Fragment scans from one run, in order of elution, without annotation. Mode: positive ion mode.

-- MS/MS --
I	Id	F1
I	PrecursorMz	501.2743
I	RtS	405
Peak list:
120.959   6,
136.924   13,
154.932   6,
176.985   6,
192.947   6,
194.992   20,
210.957   9,
228.967   4,
234.893   6,
290.918   16,
308.929   19,
341.287   62,
342.291   7,
346.944   6,
364.954   11,
381.280   6,
443.232   16,
459.199   15,
461.241   100,
462.247   6,
477.205   33,
478.209   7,
495.214   15

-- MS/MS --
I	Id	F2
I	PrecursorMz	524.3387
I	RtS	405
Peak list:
104.100   16,
124.992   7,
184.062   100,
185.065   7,
341.283   7,
506.331   6,
524.337   21

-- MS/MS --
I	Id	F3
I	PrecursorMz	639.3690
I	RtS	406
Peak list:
184.062   78,
185.065   10,
504.311   3,
639.369   100

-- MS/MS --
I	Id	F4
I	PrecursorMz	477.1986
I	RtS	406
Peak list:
136.924   8,
137.122   4,
151.136   5,
155.002   9,
184.065   7,
192.941   8,
255.924   4,
285.275   4,
302.870   5,
306.298   8,
310.290   15,
324.315   6,
337.251   7,
339.267   13,
341.284   100,
341.370   5,
342.287   9,
366.252   4,
423.130   4,
474.265   4,
477.192   9

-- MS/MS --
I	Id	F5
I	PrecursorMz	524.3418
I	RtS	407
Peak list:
104.100   17,
124.992   7,
184.063   100,
185.065   5,
506.330   5,
524.341   20

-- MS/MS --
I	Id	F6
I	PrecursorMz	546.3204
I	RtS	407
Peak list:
104.100   22,
146.972   20,
341.285   17,
342.288   6,
487.250   100,
488.253   28,
489.261   4,
546.320   21

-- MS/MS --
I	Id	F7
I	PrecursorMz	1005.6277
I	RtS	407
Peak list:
104.100   8,
184.062   22,
506.330   5,
524.340   100,
525.342   32,
526.344   5

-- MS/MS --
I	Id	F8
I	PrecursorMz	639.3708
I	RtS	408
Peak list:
124.994   4,
184.062   73,
185.062   6,
506.327   3,
524.340   12,
525.344   5,
639.370   100

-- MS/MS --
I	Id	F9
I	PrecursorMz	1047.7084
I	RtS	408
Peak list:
104.103   13,
184.068   27,
506.345   5,
524.358   100,
525.360   25,
526.362   5,
1047.706   11

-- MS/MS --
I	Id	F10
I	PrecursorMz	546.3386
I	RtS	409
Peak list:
104.103   30,
146.976   30,
247.196   5,
341.295   20,
342.298   6,
487.266   100,
488.269   24,
489.273   7,
546.337   13

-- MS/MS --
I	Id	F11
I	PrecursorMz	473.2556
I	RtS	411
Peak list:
109.099   2,
112.996   4,
134.979   24,
135.113   2,
149.128   3,
150.946   3,
176.990   5,
191.005   2,
209.015   15,
224.975   2,
242.991   2,
265.250   2,
301.137   2,
339.283   45,
340.286   18,
341.286   3,
354.974   3,
361.264   3,
379.274   12,
380.277   3,
426.467   2,
441.229   4,
455.247   5,
473.256   100

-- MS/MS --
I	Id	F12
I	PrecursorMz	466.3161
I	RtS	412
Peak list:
98.978   5,
112.996   19,
142.020   5,
168.951   4,
169.021   35,
186.079   5,
187.028   8,
199.087   5,
248.244   5,
294.307   100,
295.308   17,
312.316   27,
313.322   6,
339.279   52,
340.283   12,
377.180   6,
392.281   5,
448.302   6,
463.290   78,
464.293   67,
466.311   7

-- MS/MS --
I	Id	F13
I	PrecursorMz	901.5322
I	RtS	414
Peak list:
112.996   7,
169.021   96,
187.031   8,
265.244   8,
339.280   100,
340.282   22,
341.287   4,
433.260   28,
434.262   7

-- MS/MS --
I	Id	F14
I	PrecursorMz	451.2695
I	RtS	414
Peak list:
107.081   5,
112.996   67,
121.097   5,
135.112   9,
169.021   100,
170.024   5,
187.031   9,
265.245   5,
339.280   99,
340.283   22

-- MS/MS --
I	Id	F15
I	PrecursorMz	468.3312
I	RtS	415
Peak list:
98.980   28,
112.996   54,
134.980   6,
142.021   14,
149.129   9,
155.005   11,
169.020   100,
173.015   16,
187.027   6,
200.084   6,
265.241   6,
294.306   43,
295.309   18,
312.317   14,
313.317   7,
327.318   10,
328.322   8,
339.278   86,
340.280   26,
341.289   6,
370.359   7,
419.148   6,
425.291   13,
448.309   7,
449.313   6,
450.326   7,
465.290   10,
466.303   7

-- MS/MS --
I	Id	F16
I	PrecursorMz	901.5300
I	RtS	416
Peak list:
112.995   11,
169.020   100,
170.023   10,
187.030   10,
265.244   11,
339.279   96,
340.282   29,
433.258   27,
434.262   8

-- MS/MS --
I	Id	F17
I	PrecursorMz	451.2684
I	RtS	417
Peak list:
109.097   4,
112.996   66,
121.097   7,
135.112   6,
169.020   100,
187.031   10,
247.233   4,
265.242   5,
339.279   93,
340.281   23

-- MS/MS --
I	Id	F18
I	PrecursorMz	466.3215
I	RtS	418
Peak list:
112.997   9,
155.009   6,
169.022   22,
294.311   100,
295.314   26,
296.313   5,
312.320   34,
313.322   6,
339.285   20,
392.285   7,
448.311   9,
463.294   24,
464.302   9,
466.321   16

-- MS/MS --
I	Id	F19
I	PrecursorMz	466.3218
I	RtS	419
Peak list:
155.007   7,
294.310   100,
295.313   23,
312.320   29,
313.322   6,
392.283   8,
448.311   7,
466.321   12

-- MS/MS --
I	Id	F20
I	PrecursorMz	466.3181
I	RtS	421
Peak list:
155.005   6,
294.307   100,
295.310   19,
312.316   24,
392.279   5,
448.305   6,
466.316   8

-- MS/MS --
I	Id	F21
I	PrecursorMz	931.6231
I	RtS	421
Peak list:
155.004   5,
294.306   19,
295.309   4,
312.316   13,
423.273   4,
448.304   11,
466.315   100,
467.318   31,
468.318   4

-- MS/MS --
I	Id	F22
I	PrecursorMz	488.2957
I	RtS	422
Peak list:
118.916   5,
120.962   7,
136.928   8,
145.991   16,
176.986   41,
192.949   9,
194.996   9,
210.957   6,
290.923   10,
294.305   8,
308.933   6,
312.314   5,
313.317   5,
346.953   4,
364.954   5,
365.288   11,
427.247   9,
445.254   100,
446.255   26,
447.271   6,
461.217   10,
462.218   4,
479.226   10,
488.293   15

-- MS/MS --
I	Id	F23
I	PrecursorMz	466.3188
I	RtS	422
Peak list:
155.005   6,
294.307   100,
295.310   18,
312.316   23,
313.319   5,
392.280   6,
448.305   4,
466.315   8

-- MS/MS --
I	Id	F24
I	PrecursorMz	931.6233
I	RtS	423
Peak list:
155.005   6,
294.306   22,
295.311   6,
312.315   19,
392.280   5,
448.305   14,
449.307   5,
466.315   100,
467.318   23

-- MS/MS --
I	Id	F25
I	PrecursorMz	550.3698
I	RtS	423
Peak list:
104.103   20,
124.995   5,
184.067   100,
185.070   6,
532.359   5,
550.370   15

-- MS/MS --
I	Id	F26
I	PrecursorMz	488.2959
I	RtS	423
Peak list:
118.918   5,
120.959   6,
136.927   7,
145.989   5,
176.985   43,
192.950   7,
194.993   5,
210.962   5,
228.971   5,
290.918   5,
294.305   9,
295.305   5,
308.935   5,
312.319   5,
313.317   4,
364.954   4,
365.291   12,
427.243   12,
445.254   100,
445.322   4,
446.254   31,
447.258   6,
461.219   8,
462.223   5,
479.227   6,
488.301   7

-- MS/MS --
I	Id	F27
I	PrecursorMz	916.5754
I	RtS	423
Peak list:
184.069   6,
294.306   18,
295.307   5,
312.316   20,
392.279   6,
448.303   13,
466.315   100,
467.316   26,
468.317   5

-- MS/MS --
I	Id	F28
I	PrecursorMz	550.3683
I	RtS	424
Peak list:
104.102   25,
124.996   4,
184.066   100,
185.068   8,
186.073   5,
321.193   4,
339.207   4,
367.307   5,
461.225   6,
532.360   6,
533.353   4,
550.366   21

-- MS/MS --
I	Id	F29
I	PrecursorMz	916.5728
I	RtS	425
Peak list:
112.997   4,
142.020   5,
184.069   15,
185.071   4,
201.119   5,
239.071   4,
287.899   7,
294.305   30,
295.306   16,
295.346   6,
296.044   4,
312.317   16,
313.318   5,
341.294   11,
375.014   5,
392.280   19,
445.267   5,
448.301   27,
466.314   100,
467.316   27,
467.397   5,
483.744   4,
557.262   5,
561.927   5,
612.345   4,
666.022   4,
684.400   5,
828.419   4

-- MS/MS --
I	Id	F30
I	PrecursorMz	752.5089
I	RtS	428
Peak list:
109.091   14,
119.075   13,
145.092   15,
149.083   10,
150.123   9,
161.117   9,
169.014   33,
184.060   48,
185.062   12,
203.167   21,
269.209   10,
294.299   19,
307.278   18,
330.257   8,
331.257   11,
339.267   32,
340.265   9,
341.278   9,
361.249   100,
362.252   42,
389.278   12,
392.263   36,
393.269   10,
433.240   16,
460.016   8,
466.299   10,
473.233   10,
611.497   18

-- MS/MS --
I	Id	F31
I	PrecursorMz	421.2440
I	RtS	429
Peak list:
94.058   10,
95.085   8,
98.977   21,
109.093   22,
112.991   45,
113.089   8,
119.082   8,
132.985   8,
135.106   12,
154.999   70,
157.006   9,
162.944   9,
163.002   19,
165.151   12,
166.054   8,
169.014   100,
170.027   13,
183.019   8,
184.059   14,
193.046   9,
217.027   8,
225.970   8,
247.231   15,
321.188   17,
331.850   8,
339.200   10,
340.204   11,
419.246   29

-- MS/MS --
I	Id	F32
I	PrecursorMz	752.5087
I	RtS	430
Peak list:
119.076   10,
121.093   14,
131.073   10,
135.107   13,
137.052   10,
145.086   10,
161.121   9,
168.048   10,
169.014   15,
170.014   11,
171.092   9,
184.061   47,
203.166   20,
269.203   17,
294.298   11,
307.280   13,
312.304   9,
339.263   19,
361.250   100,
362.254   20,
390.244   9,
391.285   12,
392.264   30,
393.265   11,
433.233   9,
611.499   16,
612.501   11,
613.519   16

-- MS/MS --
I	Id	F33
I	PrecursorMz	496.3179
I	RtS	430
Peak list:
98.978   7,
104.101   5,
112.994   7,
114.125   5,
123.109   5,
168.056   4,
169.019   4,
169.158   4,
181.019   5,
184.066   25,
194.093   4,
211.024   5,
253.241   4,
313.264   7,
324.311   15,
325.321   7,
326.077   4,
327.273   6,
343.173   6,
349.035   4,
355.204   4,
355.305   100,
355.361   6,
356.309   33,
357.315   4,
395.903   5,
464.205   5

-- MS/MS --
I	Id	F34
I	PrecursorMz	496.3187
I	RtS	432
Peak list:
93.066   4,
95.078   6,
104.100   7,
155.002   7,
184.067   16,
216.053   6,
324.315   15,
325.314   8,
355.305   100,
356.310   30,
357.318   4,
435.264   5

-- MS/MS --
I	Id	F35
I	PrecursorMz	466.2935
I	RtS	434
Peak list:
98.978   12,
119.076   9,
141.038   9,
142.015   14,
151.070   15,
161.080   23,
162.088   11,
162.810   9,
162.939   9,
184.057   17,
207.180   9,
252.127   9,
255.215   9,
294.292   100,
294.342   9,
295.296   20,
309.098   15,
311.123   9,
312.298   55,
313.299   13,
378.200   9,
392.259   10,
409.143   60,
410.146   10,
448.290   14,
455.999   9,
464.273   11,
466.292   26

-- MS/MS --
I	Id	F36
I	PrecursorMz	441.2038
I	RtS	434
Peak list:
101.047   9,
112.988   13,
119.077   5,
140.057   8,
142.149   5,
143.099   5,
154.985   6,
163.002   6,
163.945   5,
169.014   17,
175.002   81,
176.977   8,
199.017   5,
224.068   5,
227.030   8,
231.061   14,
249.082   5,
275.047   30,
307.066   6,
327.206   6,
327.265   16,
331.105   100,
332.108   10,
337.181   7,
375.064   6,
383.308   5,
387.163   24,
441.202   22

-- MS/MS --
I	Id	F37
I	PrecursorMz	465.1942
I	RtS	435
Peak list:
98.972   6,
121.051   4,
124.986   4,
136.939   4,
149.122   4,
154.997   6,
161.080   6,
196.994   4,
241.951   4,
252.063   4,
294.287   33,
295.288   14,
296.299   6,
309.095   4,
312.296   8,
313.297   4,
323.064   4,
333.256   4,
339.253   6,
342.241   4,
371.770   4,
392.258   6,
393.257   4,
409.136   23,
410.139   8,
463.176   5,
463.258   9,
465.194   100

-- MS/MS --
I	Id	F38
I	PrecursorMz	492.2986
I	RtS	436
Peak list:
95.074   7,
109.089   10,
121.093   9,
136.057   7,
184.054   20,
210.949   11,
217.042   7,
231.919   7,
251.786   7,
256.205   9,
265.091   8,
266.153   7,
289.138   7,
320.299   100,
321.304   26,
322.310   7,
328.183   7,
331.102   14,
331.167   7,
332.098   12,
338.309   53,
339.193   7,
339.314   11,
388.169   19,
418.275   16,
472.878   9,
474.297   11,
492.302   19

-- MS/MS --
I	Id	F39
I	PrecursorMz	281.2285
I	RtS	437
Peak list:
109.093   8,
118.912   7,
121.021   8,
121.093   10,
121.981   7,
123.101   8,
132.964   7,
135.111   11,
135.961   8,
137.052   10,
137.950   8,
138.125   10,
147.968   10,
149.013   100,
149.117   12,
150.014   18,
153.040   9,
154.073   9,
156.879   17,
163.144   8,
166.046   10,
178.009   8,
189.150   8,
191.164   10,
200.862   9,
210.956   8,
242.032   8,
266.096   9

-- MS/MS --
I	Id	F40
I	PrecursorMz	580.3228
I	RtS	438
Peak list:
96.082   10,
115.028   13,
140.056   12,
166.046   9,
184.059   12,
189.062   49,
249.247   9,
251.016   13,
267.258   10,
269.027   12,
294.299   29,
296.986   9,
301.119   23,
321.216   17,
324.139   9,
331.215   10,
339.195   9,
341.285   11,
342.283   14,
392.267   37,
392.986   12,
393.274   13,
439.314   100,
440.314   19,
441.315   10,
478.296   17,
504.315   11,
538.015   10

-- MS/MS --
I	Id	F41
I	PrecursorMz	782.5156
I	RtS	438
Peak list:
146.970   11,
184.061   100,
599.462   6,
782.516   4

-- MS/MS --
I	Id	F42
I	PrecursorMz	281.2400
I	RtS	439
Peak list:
65.921   9,
95.089   9,
102.044   10,
120.930   10,
121.041   9,
121.096   17,
136.946   8,
143.080   9,
149.019   100,
149.047   8,
149.130   8,
150.022   23,
151.037   11,
153.066   9,
156.885   16,
167.033   8,
169.995   9,
174.896   12,
175.890   8,
175.916   9,
179.986   8,
191.175   11,
198.931   7,
209.046   8,
212.956   8,
227.029   9,
265.144   10,
279.252   9

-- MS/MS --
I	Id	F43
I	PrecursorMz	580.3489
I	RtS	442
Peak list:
99.046   12,
146.042   19,
158.889   15,
161.090   12,
174.079   21,
184.066   11,
191.011   11,
218.128   13,
227.126   15,
239.228   13,
265.236   14,
267.140   12,
267.262   17,
267.296   12,
301.136   19,
301.273   12,
302.157   12,
311.295   11,
319.203   13,
321.008   11,
339.278   11,
341.294   19,
342.287   13,
352.771   13,
357.107   13,
439.332   100,
439.432   15,
440.339   49

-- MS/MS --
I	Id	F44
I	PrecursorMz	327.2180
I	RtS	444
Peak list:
95.086   10,
107.082   10,
118.912   10,
125.093   9,
126.096   10,
126.960   10,
133.924   12,
135.111   10,
136.930   12,
137.091   14,
138.127   9,
143.091   12,
144.892   10,
149.126   10,
155.081   11,
179.990   12,
199.131   11,
199.154   10,
201.215   12,
210.000   10,
253.985   12,
257.102   14,
265.247   10,
279.240   14,
310.298   11,
311.246   10,
325.222   11,
327.218   100

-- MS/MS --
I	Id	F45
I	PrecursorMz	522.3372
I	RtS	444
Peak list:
98.980   17,
103.034   9,
104.103   22,
111.113   12,
155.002   15,
184.066   100,
189.024   13,
205.043   11,
241.104   11,
253.108   12,
287.158   10,
287.869   9,
302.015   10,
302.132   11,
303.173   9,
323.037   9,
341.214   9,
341.346   9,
345.860   9,
348.302   9,
350.327   15,
351.331   16,
381.324   70,
382.327   31,
478.310   16,
519.312   9,
519.819   10,
522.332   18

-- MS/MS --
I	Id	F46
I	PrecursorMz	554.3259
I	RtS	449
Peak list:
98.980   8,
155.004   17,
173.013   15,
295.288   5,
369.324   100,
370.326   24,
371.327   5,
382.319   17,
449.283   5

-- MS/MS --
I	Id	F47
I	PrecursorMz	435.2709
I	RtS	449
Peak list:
87.089   5,
94.985   10,
95.078   8,
109.095   7,
112.996   100,
123.110   5,
136.998   13,
142.056   4,
152.004   5,
158.013   4,
163.007   8,
169.019   94,
170.987   7,
171.024   6,
178.941   4,
184.065   8,
185.001   9,
187.032   5,
197.002   4,
219.209   4,
248.245   5,
266.269   4,
272.063   4,
321.193   11,
322.220   6,
350.127   4,
373.171   7,
433.276   12

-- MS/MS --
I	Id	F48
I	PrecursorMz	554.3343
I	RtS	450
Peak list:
98.981   7,
106.046   6,
155.007   17,
173.017   10,
369.328   100,
370.332   26,
371.335   5,
382.322   15

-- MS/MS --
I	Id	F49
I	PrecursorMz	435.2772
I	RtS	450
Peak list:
67.902   5,
93.070   5,
96.084   6,
109.097   8,
112.117   5,
112.996   100,
114.000   4,
119.084   4,
135.113   10,
139.978   6,
140.984   5,
149.131   5,
163.015   5,
167.098   5,
169.022   78,
184.067   9,
187.031   12,
212.023   5,
219.975   5,
303.115   5,
310.839   5,
321.227   9,
339.210   7,
341.297   5,
369.206   4,
393.320   5,
428.825   4,
433.280   12

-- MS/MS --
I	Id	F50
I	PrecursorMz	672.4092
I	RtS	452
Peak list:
109.103   7,
146.977   18,
184.069   100,
253.932   6,
268.054   6,
279.899   6,
322.135   6,
337.027   6,
338.342   6,
350.412   7,
355.191   6,
400.253   7,
405.047   6,
456.965   6,
457.220   6,
465.362   6,
467.352   6,
473.013   6,
489.345   69,
489.431   7,
490.351   24,
505.253   8,
542.106   6,
600.012   7,
613.335   45,
614.331   17,
667.948   8,
672.405   20

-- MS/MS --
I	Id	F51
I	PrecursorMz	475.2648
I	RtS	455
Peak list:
112.070   5,
134.976   28,
140.066   6,
150.097   5,
150.938   9,
154.995   5,
163.142   5,
181.187   5,
191.196   5,
195.135   5,
195.171   5,
203.022   6,
207.129   5,
209.010   7,
210.017   6,
251.083   5,
267.264   9,
295.911   7,
313.189   5,
341.295   35,
342.295   15,
381.280   12,
382.291   8,
443.253   8,
457.260   6,
458.273   5,
459.210   6,
475.263   100

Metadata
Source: Homo sapiens
Mass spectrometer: maXis
Material: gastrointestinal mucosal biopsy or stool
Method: organic extract, maXis
Title: Human dataset
Tags: Human, Gastrointestinal tract
MassIVE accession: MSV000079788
